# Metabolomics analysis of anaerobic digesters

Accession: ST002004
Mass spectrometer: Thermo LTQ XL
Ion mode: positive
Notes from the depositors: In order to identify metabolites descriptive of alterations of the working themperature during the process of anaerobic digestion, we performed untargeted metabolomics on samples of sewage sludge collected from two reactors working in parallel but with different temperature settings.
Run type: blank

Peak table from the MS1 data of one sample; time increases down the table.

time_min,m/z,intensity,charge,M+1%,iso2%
5.98,371.298,5.5e3,-,-,-
6.01,146.093,6.8e3,-,-,-
6.01,213.847,5.6e3,-,-,-
6.02,101.071,3.3e5,-,-,-
6.02,455.960,5.4e3,-,-,-
6.07,325.072,1.3e4,-,-,-
6.07,81.044,9.5e3,-,-,-
6.07,286.106,8.1e3,-,-,-
6.08,60.044,3.0e5,-,-,-
6.08,267.172,8.6e3,-,-,-
6.10,64.015,3.2e5,-,-,-
6.10,124.086,1.9e4,-,-,-
6.10,391.284,8.0e3,-,-,-
6.10,375.250,5.8e3,-,-,-
6.10,289.113,5.5e3,-,-,-
6.11,547.402,9.2e3,-,-,-
6.11,452.394,8.8e3,-,-,-
6.11,82.052,7.5e3,-,-,-
6.11,230.247,7.0e3,-,-,-
6.11,269.101,5.7e3,-,-,-
6.15,286.107,7.4e3,-,-,-
6.15,304.299,5.5e3,-,-,-
6.16,79.989,3.4e5,-,-,-
6.16,178.125,5.6e3,-,-,-
6.16,146.980,5.4e3,-,-,-
6.18,288.253,7.1e3,-,-,-
6.19,64.015,2.7e5,-,-,-
6.19,165.109,3.3e4,-,-,-
6.21,79.989,3.3e5,-,-,-
6.21,397.294,6.5e3,-,-,-
6.22,123.091,1.4e5,-,-,-
6.22,406.202,8.3e4,-,-,-
6.22,164.114,1.0e4,-,-,-
6.22,286.122,5.2e3,-,-,-
6.24,288.117,5.9e3,-,-,-
6.25,357.355,6.9e3,-,-,-
6.28,546.399,2.3e4,-,-,-
6.28,325.072,1.1e4,-,-,-
6.28,67.029,5.4e3,-,-,-
6.30,217.104,6.3e3,-,-,-
6.30,194.567,5.3e3,-,-,-
6.32,95.060,6.6e3,-,-,-
6.32,570.457,5.8e3,-,-,-
6.33,64.015,2.5e5,-,-,-
6.33,171.149,5.8e4,-,-,-
6.33,407.205,2.4e4,-,-,-
6.33,164.106,1.3e4,-,-,-
6.33,455.347,8.2e3,-,-,-
6.33,424.363,7.2e3,-,-,-
6.35,79.989,3.8e5,-,-,-
6.35,60.044,3.5e5,-,-,-
6.35,165.113,5.3e4,-,-,-
6.35,104.992,3.3e4,-,-,-
6.35,124.095,9.2e3,-,-,-
6.35,186.995,8.4e3,-,-,-
6.35,512.414,7.2e3,-,-,-
6.35,202.969,6.9e3,-,-,-
6.35,182.949,5.5e3,-,-,-
6.35,408.368,5.1e3,-,-,-
6.36,124.094,9.9e3,-,-,-
6.36,131.162,7.5e3,-,-,-
6.36,268.103,7.2e3,-,-,-
6.36,496.419,6.8e3,-,-,-
6.38,368.425,8.6e3,-,-,-
6.39,274.237,1.8e4,-,-,-
6.39,415.325,6.7e3,-,-,-
6.39,172.152,5.9e3,-,-,-
6.41,118.086,8.0e4,-,-,-
6.42,81.987,1.6e4,-,-,-
6.42,114.091,9.5e3,-,-,-
6.44,164.106,2.1e4,-,-,-
6.44,164.113,1.9e4,-,-,-
6.44,59.059,1.9e4,-,-,-
6.44,634.452,7.0e3,-,-,-
6.45,290.268,1.8e4,-,-,-
6.45,325.073,1.2e4,-,-,-
6.47,79.989,3.4e5,-,-,-
6.47,96.922,1.9e4,-,-,-
6.48,82.052,6.3e3,-,-,-
6.50,79.989,2.9e5,-,-,-
6.50,274.274,1.7e5,1,14,-
6.50,117.113,3.7e4,-,-,-
6.50,378.321,1.0e4,-,-,-
6.50,146.093,9.6e3,-,-,-
6.50,83.060,8.1e3,-,-,-
6.51,123.091,1.8e5,-,-,-
6.51,502.373,3.3e4,-,-,-
6.51,243.287,1.5e4,-,-,-
6.51,81.988,1.1e4,-,-,-
6.51,146.980,6.2e3,-,-,-
6.53,358.368,3.0e4,1,29,-
6.53,164.106,1.5e4,-,-,-
6.53,286.106,7.0e3,-,-,-
6.53,178.125,6.1e3,-,-,-
6.53,95.024,6.0e3,-,-,-
6.56,60.044,3.2e5,-,-,-
6.56,242.284,1.1e5,-,-,-
6.56,165.109,3.8e4,1,15,-
6.58,309.097,5.6e3,-,-,-
6.61,721.509,5.4e3,-,-,-
